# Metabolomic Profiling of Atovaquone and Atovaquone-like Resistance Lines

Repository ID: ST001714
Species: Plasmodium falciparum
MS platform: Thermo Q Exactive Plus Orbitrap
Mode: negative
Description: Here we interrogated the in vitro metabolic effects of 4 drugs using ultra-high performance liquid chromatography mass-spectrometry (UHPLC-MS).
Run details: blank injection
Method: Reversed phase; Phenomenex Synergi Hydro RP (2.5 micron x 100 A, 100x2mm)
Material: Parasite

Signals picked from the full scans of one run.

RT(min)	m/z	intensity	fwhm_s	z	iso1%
7.53	255.822	5.8e4	5	-	-
7.54	154.928	3.3e5	9	-	-
7.54	210.090	1.6e5	12	-	-
7.54	151.038	1.6e5	17	-	-
7.54	195.043	1.2e5	12	-	-
7.54	274.152	9.9e4	5	-	-
7.54	264.173	7.2e4	6	-	-
7.54	201.802	6.5e4	5	-	-
7.54	168.043	6.2e4	7	-	-
7.54	135.895	5.7e4	5	-	-
7.55	102.957	1.7e5	11	-	-
7.55	327.234	8.1e4	7	-	-
7.55	124.991	7.3e4	7	-	-
7.55	210.931	6.9e4	8	-	-
7.56	280.978	7.9e4	10	-	-
7.56	209.059	6.2e4	14	-	-
7.56	141.034	6.1e4	6	-	-
7.57	198.975	1.9e5	12	-	-
7.57	322.171	1.5e5	9	-	-
7.57	324.168	1.0e5	8	-	-
7.57	104.954	6.9e4	9	-	-
7.57	200.973	6.2e4	11	-	-
7.57	236.985	6.2e4	11	-	-
7.58	140.999	8.2e4	12	-	-
7.59	197.022	3.8e5	5	-	-
7.60	243.002	6.0e4	16	-	-
7.62	189.035	7.0e4	3	-	-
7.62	179.056	6.7e4	12	-	-
7.62	142.051	6.4e4	37	-	-
7.63	125.003	3.0e5	64	-	-
7.63	134.047	2.0e5	404	-	-
7.63	147.005	1.9e5	51	-	-
7.63	165.015	1.0e5	66	-	-
7.63	209.041	9.6e4	55	-	-
7.63	166.994	9.2e4	7	-	-
7.63	124.006	7.9e4	57	-	-
7.64	183.005	3.2e5	67	-	-
7.64	156.997	1.2e5	64	-	-
7.64	122.033	1.1e5	21	-	-
7.64	105.019	7.9e4	33	-	-
7.64	88.004	7.2e4	46	-	-
7.64	169.062	6.9e4	64	-	-
7.64	169.087	6.3e4	70	-	-
7.65	346.279	1.9e5	31	-	-
7.65	111.020	1.6e5	163	-	-
7.65	260.976	1.4e5	48	-	-
7.65	141.034	1.1e5	4	-	-
7.65	199.028	9.9e4	8	-	-
7.65	221.103	9.5e4	6	-	-
7.65	218.103	9.4e4	59	-	-
7.65	170.007	8.4e4	14	-	-
7.65	189.035	8.3e4	54	-	-
7.65	169.029	8.0e4	54	-	-
7.65	151.023	6.6e4	64	-	-
7.66	142.979	2.1e5	52	-	-
7.66	141.006	1.1e5	7	-	-
7.67	164.957	1.1e5	37	-	-
7.67	232.998	7.9e4	10	-	-
7.67	174.947	6.3e4	36	-	-
7.67	200.023	6.1e4	5	-	-
7.68	146.983	2.7e5	16	-	-
7.68	329.017	1.7e5	9	-	-
7.68	340.994	9.7e4	68	-	-
7.68	134.031	6.4e4	7	-	-
7.69	115.021	2.7e5	9	-	-
7.69	236.971	2.4e5	60	-	-
7.69	117.036	2.3e5	55	-	-
7.69	133.031	1.1e5	7	-	-
7.69	163.061	1.1e5	13	-	-
7.69	208.983	1.0e5	8	-	-
7.69	297.057	9.8e4	8	-	-
7.69	335.034	9.2e4	12	-	-
7.69	187.022	8.3e4	12	-	-
7.69	291.040	6.8e4	9	-	-
7.69	114.024	6.6e4	8	-	-
7.69	187.001	6.3e4	7	-	-
7.70	247.013	4.0e5	10	1	8
7.70	201.038	2.9e5	8	-	-
7.70	145.009	2.4e5	62	-	-
7.70	135.027	2.1e5	9	-	-
7.70	189.057	1.1e5	9	-	-
7.70	137.043	1.1e5	54	-	-
7.70	137.023	1.0e5	9	-	-
7.70	148.980	8.6e4	16	-	-
7.71	222.999	1.4e5	45	-	-
7.72	331.260	1.8e5	30	1	19
7.72	127.019	8.8e4	13	-	-
7.73	170.997	3.0e5	5	-	-
7.73	204.124	1.7e5	5	-	-
7.73	239.015	1.2e5	10	-	-
7.73	241.106	8.5e4	63	-	-
7.73	166.994	8.3e4	5	-	-
7.74	254.959	1.5e5	39	-	-
7.74	176.988	1.3e5	61	-	-
7.74	147.027	7.4e4	6	-	-
7.75	226.145	4.2e5	78	1	14
7.75	155.071	4.1e5	129	-	-
7.75	161.045	1.2e5	6	-	-
7.75	316.979	1.0e5	49	-	-
7.75	218.999	8.0e4	73	-	-
7.75	151.020	6.1e4	54	-	-
7.76	285.255	1.4e5	33	-	-
7.76	122.033	9.8e4	4	-	-
7.76	227.005	6.9e4	70	-	-
7.76	185.155	6.8e4	118	-	-
7.77	198.638	6.4e4	4	-	-
7.78	94.981	4.1e5	8	-	-
7.78	318.996	1.4e5	6	-	-
7.78	349.028	1.3e5	6	-	-
7.78	305.039	9.6e4	6	-	-
7.78	287.028	7.5e4	6	-	-
7.78	338.999	7.2e4	9	-	-
7.78	151.040	6.9e4	65	-	-
7.79	225.034	4.0e5	6	-	-
7.79	226.033	3.3e5	6	-	-
7.79	221.019	2.8e5	6	-	-
7.79	311.051	2.5e5	6	-	-
7.79	129.015	2.0e5	38	-	-
7.79	297.014	1.9e5	6	-	-
7.79	407.070	1.8e5	4	-	-
7.79	439.030	1.7e5	5	-	-
7.79	141.055	1.2e5	223	-	-
7.79	224.038	9.4e4	6	-	-
7.79	221.103	9.2e4	5	-	-
7.79	401.053	9.1e4	5	-	-
7.79	303.023	7.8e4	5	-	-
7.79	445.047	7.3e4	6	-	-
7.79	297.006	5.8e4	5	-	-
7.80	152.002	1.6e5	5	-	-
7.80	148.046	1.2e5	53	-	-
7.82	389.302	8.7e4	30	-	-
7.82	117.019	7.9e4	60	-	-
7.83	171.139	2.4e5	124	-	-
7.83	201.017	8.6e4	48	-	-
7.83	114.020	7.9e4	69	-	-
7.83	144.030	6.1e4	7	-	-
7.83	220.960	5.9e4	43	-	-
7.84	210.038	2.1e5	5	-	-
7.84	160.106	1.3e5	72	-	-
7.84	116.035	1.1e5	49	-	-
7.84	123.027	9.2e4	69	-	-
7.84	99.045	8.6e4	82	-	-
7.84	305.055	7.7e4	54	-	-
7.84	106.016	7.2e4	44	-	-
7.84	131.071	7.0e4	82	-	-
7.85	141.034	1.0e5	7	-	-
7.86	157.087	3.5e5	121	1	12
7.86	153.103	7.9e4	36	-	-
7.86	306.026	7.3e4	66	-	-
7.86	116.072	6.8e4	168	-	-
7.87	343.032	2.6e5	64	-	-
7.87	162.978	1.1e5	7	-	-
7.87	401.041	1.1e5	5	-	-
7.87	327.037	8.0e4	67	-	-
7.88	133.051	1.9e5	8	-	-
7.89	146.046	1.7e5	8	-	-
7.90	149.061	2.1e5	180	-	-
7.90	268.049	6.9e4	66	-	-
7.91	381.009	3.5e5	68	-	-
7.91	224.023	2.1e5	69	-	-
7.91	144.066	1.1e5	8	-	-
7.91	221.103	1.0e5	9	-	-
7.91	127.019	7.2e4	35	-	-
7.91	96.976	5.7e4	62	-	-
7.92	160.935	2.6e5	65	-	-
7.92	143.071	2.2e5	118	-	-
7.92	117.929	1.9e5	72	-	-
7.92	141.000	1.1e5	9	-	-
7.92	203.073	6.7e4	36	-	-
7.93	141.035	7.3e4	2	-	-
7.93	147.030	7.0e4	7	-	-
7.96	175.097	2.9e5	57	-	-
7.96	171.103	2.6e5	119	-	-
7.96	127.040	1.3e5	69	-	-
7.96	265.008	1.2e5	57	-	-
7.96	191.073	8.3e4	64	-	-
7.96	188.972	7.9e4	60	-	-
7.96	100.004	6.4e4	70	-	-
7.97	129.056	3.0e5	74	-	-
7.97	101.024	2.1e5	74	-	-
7.97	235.119	2.0e5	66	-	-
7.97	366.993	1.1e5	61	-	-
7.97	387.026	1.1e5	67	-	-
7.97	203.032	7.2e4	64	-	-
7.98	221.103	9.2e4	7	-	-
7.98	114.934	7.5e4	80	-	-
7.98	262.032	6.1e4	63	-	-
7.98	422.997	5.8e4	67	-	-
7.99	186.046	3.3e5	66	-	-
7.99	135.045	2.5e5	71	-	-
7.99	147.047	1.7e5	66	-	-
7.99	147.030	1.3e5	8	-	-
7.99	159.939	7.2e4	66	-	-
7.99	217.048	6.0e4	66	-	-
8.00	168.989	9.6e4	60	-	-
8.00	162.931	7.6e4	51	-	-
8.00	183.027	6.6e4	66	-	-
8.00	250.992	6.0e4	51	-	-
8.01	349.049	1.1e5	66	-	-
8.01	194.989	1.0e5	67	-	-
